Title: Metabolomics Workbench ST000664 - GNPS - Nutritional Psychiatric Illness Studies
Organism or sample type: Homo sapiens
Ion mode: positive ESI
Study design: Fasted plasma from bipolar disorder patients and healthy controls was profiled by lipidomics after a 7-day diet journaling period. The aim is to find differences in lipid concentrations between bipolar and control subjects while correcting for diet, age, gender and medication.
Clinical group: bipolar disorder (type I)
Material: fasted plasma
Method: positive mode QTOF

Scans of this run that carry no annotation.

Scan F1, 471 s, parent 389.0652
116.969 | 27
195.036 | 100
371.053 | 24
389.064 | 7

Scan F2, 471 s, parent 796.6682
184.075 | 35
250.250 | 5
262.252 | 23
598.586 | 10
616.602 | 51
634.607 | 8
655.553 | 6
737.544 | 9
778.649 | 100
779.578 | 5

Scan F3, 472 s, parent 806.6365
184.074 | 23
361.273 | 61
387.291 | 42
389.306 | 8
392.292 | 6
415.322 | 8
420.325 | 15
446.338 | 39
484.288 | 6
665.582 | 100
748.595 | 7
748.625 | 14
788.579 | 4

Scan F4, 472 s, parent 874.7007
184.073 | 35
816.649 | 100

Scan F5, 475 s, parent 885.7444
184.073 | 15
827.690 | 100
885.736 | 13

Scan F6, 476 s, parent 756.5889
184.072 | 2
335.332 | 2
337.273 | 34
420.322 | 18
460.282 | 2
615.570 | 12
738.570 | 2
756.584 | 100

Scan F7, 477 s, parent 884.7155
184.074 | 9
824.666 | 14
826.664 | 100
884.707 | 26

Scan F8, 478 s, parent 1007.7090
184.074 | 12
813.683 | 100
1007.704 | 25

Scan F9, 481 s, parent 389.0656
116.968 | 32
195.037 | 100
371.056 | 18
389.064 | 6

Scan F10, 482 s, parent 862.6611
184.073 | 12
185.072 | 1
641.608 | 1
668.585 | 1
764.565 | 2
780.537 | 1
786.672 | 1
802.558 | 1
803.542 | 1
803.624 | 1
803.679 | 5
804.683 | 13
804.721 | 5
823.669 | 2
824.645 | 2
831.637 | 1
832.164 | 1
832.656 | 4
862.665 | 100

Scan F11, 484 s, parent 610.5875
59.064 | 15
311.266 | 12
313.276 | 17
313.290 | 15
337.270 | 10
337.288 | 11
339.291 | 25
356.074 | 5
369.378 | 5
569.393 | 6
575.503 | 100
593.501 | 9

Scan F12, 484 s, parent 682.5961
88.077 | 34
280.272 | 1
298.277 | 2
429.364 | 3
496.266 | 7
497.286 | 4
552.321 | 5
553.336 | 9
577.568 | 5
609.401 | 8
646.608 | 2
646.630 | 3
664.612 | 10
665.432 | 3
665.462 | 22
665.497 | 3
682.605 | 100

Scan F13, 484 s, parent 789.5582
116.969 | 5
184.074 | 24
195.037 | 100

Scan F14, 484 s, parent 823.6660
640.598 | 16
764.590 | 28
823.661 | 100

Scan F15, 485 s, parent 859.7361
184.074 | 18
801.683 | 100
859.726 | 23

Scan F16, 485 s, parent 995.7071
184.073 | 13
801.682 | 100
995.700 | 23

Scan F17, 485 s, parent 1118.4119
801.680 | 4
820.655 | 45
821.160 | 100
821.667 | 17
823.659 | 6
963.607 | 6
964.627 | 5
1118.412 | 27

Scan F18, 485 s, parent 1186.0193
591.491 | 41
617.510 | 100
1186.010 | 46

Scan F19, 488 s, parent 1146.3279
147.068 | 1
184.072 | 1
221.080 | 1
223.081 | 1
267.009 | 1
281.051 | 3
297.075 | 2
299.076 | 1
341.020 | 3
355.072 | 12
371.100 | 14
429.087 | 11
445.115 | 10
503.100 | 5
519.129 | 2
519.159 | 1
550.616 | 2
551.629 | 2
593.144 | 1
644.545 | 1
823.668 | 5
834.641 | 1
835.155 | 1
835.622 | 1
835.672 | 3
836.155 | 1
836.173 | 1
836.641 | 1
848.652 | 1
1111.248 | 4
1111.290 | 11
1116.515 | 1
1142.674 | 1
1146.322 | 100

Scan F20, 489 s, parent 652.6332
59.063 | 5
250.254 | 1
263.231 | 1
263.259 | 1
264.268 | 2
268.263 | 1
300.279 | 1
309.288 | 1
313.274 | 1
337.271 | 4
339.284 | 1
339.299 | 1
353.274 | 2
355.285 | 10
355.310 | 5
379.285 | 2
381.287 | 1
407.317 | 2
408.393 | 1
435.344 | 3
463.374 | 1
465.409 | 2
519.438 | 4
547.473 | 4
575.500 | 2
576.567 | 2
594.570 | 1
616.589 | 1
616.614 | 2
617.551 | 16
634.616 | 11
634.654 | 1
635.384 | 2
635.553 | 5
650.574 | 1
652.624 | 100

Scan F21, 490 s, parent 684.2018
147.066 | 2
207.033 | 3
221.084 | 6
266.999 | 3
281.053 | 4
295.104 | 2
341.018 | 21
355.069 | 15
359.028 | 1
400.985 | 3
429.088 | 33
684.201 | 100

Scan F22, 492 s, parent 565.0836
195.035 | 27
310.998 | 6
329.006 | 13
371.054 | 100
565.081 | 9

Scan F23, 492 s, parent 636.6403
59.062 | 11
135.121 | 4
250.251 | 2
263.237 | 6
264.273 | 27
282.279 | 6
337.274 | 20
339.287 | 17
339.301 | 8
430.369 | 3
600.602 | 8
601.513 | 38
601.568 | 3
618.612 | 58
618.648 | 6
619.538 | 6
636.633 | 100

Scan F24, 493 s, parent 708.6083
59.063 | 5
88.078 | 62
100.109 | 18
219.225 | 13
262.255 | 53
296.293 | 15
591.597 | 51
593.509 | 58
603.570 | 29
626.433 | 30
628.489 | 22
630.989 | 22
648.502 | 23
655.583 | 8
667.209 | 100

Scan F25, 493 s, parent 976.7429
184.075 | 7
264.271 | 5
616.627 | 5
632.628 | 7
632.658 | 4
633.642 | 22
634.642 | 36
652.653 | 5
782.568 | 64
782.615 | 11
877.683 | 5
916.646 | 100
918.707 | 10
958.750 | 80

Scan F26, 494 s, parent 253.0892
59.064 | 45
116.969 | 76
134.979 | 8
195.038 | 100
253.091 | 9

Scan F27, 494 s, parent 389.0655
116.969 | 29
195.036 | 100
371.054 | 22
389.066 | 7

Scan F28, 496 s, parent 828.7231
184.074 | 36
264.269 | 13
618.615 | 6
630.617 | 36
632.635 | 5
648.627 | 42
810.681 | 100
816.703 | 4
817.706 | 4

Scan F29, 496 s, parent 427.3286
104.110 | 1
118.920 | 2
136.934 | 1
162.945 | 14
180.959 | 1
184.075 | 1
222.024 | 4
232.997 | 2
240.032 | 2
247.245 | 2
264.268 | 7
295.203 | 1
406.337 | 1
410.386 | 1
412.318 | 2
418.321 | 21
427.327 | 100

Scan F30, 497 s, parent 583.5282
116.966 | 12
152.988 | 6
195.035 | 89
217.024 | 8
299.260 | 10
329.009 | 6
371.027 | 7
371.056 | 68
372.078 | 7
389.055 | 8
389.068 | 20
390.060 | 20
565.516 | 100
565.541 | 25
565.560 | 8
583.528 | 23

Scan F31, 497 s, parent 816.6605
125.001 | 6
184.074 | 100
185.077 | 38
758.563 | 5
798.690 | 21
814.084 | 12

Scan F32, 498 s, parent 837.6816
654.614 | 14
778.607 | 29
834.996 | 1
837.677 | 100

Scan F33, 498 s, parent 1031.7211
778.607 | 11
837.678 | 100

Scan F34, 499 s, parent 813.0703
184.074 | 100
184.097 | 4
264.268 | 14
614.630 | 11
628.533 | 6
632.634 | 30
778.623 | 7
779.605 | 8
787.667 | 10
788.601 | 5
788.658 | 6
794.693 | 51
794.745 | 6
795.675 | 19
809.655 | 9
810.575 | 5
810.630 | 4

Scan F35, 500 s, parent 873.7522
184.074 | 18
815.698 | 100
873.747 | 14

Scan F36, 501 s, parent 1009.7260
184.074 | 13
815.699 | 100
1009.723 | 24

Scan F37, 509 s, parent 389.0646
116.969 | 28
134.978 | 5
195.037 | 100
371.055 | 18
389.064 | 7

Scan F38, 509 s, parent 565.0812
195.036 | 27
310.998 | 5
329.007 | 14
371.055 | 100
565.084 | 8

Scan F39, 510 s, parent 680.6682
59.063 | 18
381.298 | 6
383.315 | 17
437.361 | 2
439.202 | 3
463.381 | 9
491.413 | 15
493.435 | 4
495.267 | 10
519.436 | 5
551.323 | 11
604.599 | 4
607.389 | 17
662.627 | 2
663.450 | 49
680.663 | 100

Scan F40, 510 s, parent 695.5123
295.197 | 11
313.205 | 2
323.227 | 19
341.237 | 3
379.251 | 3
580.539 | 26
635.490 | 43
695.513 | 100
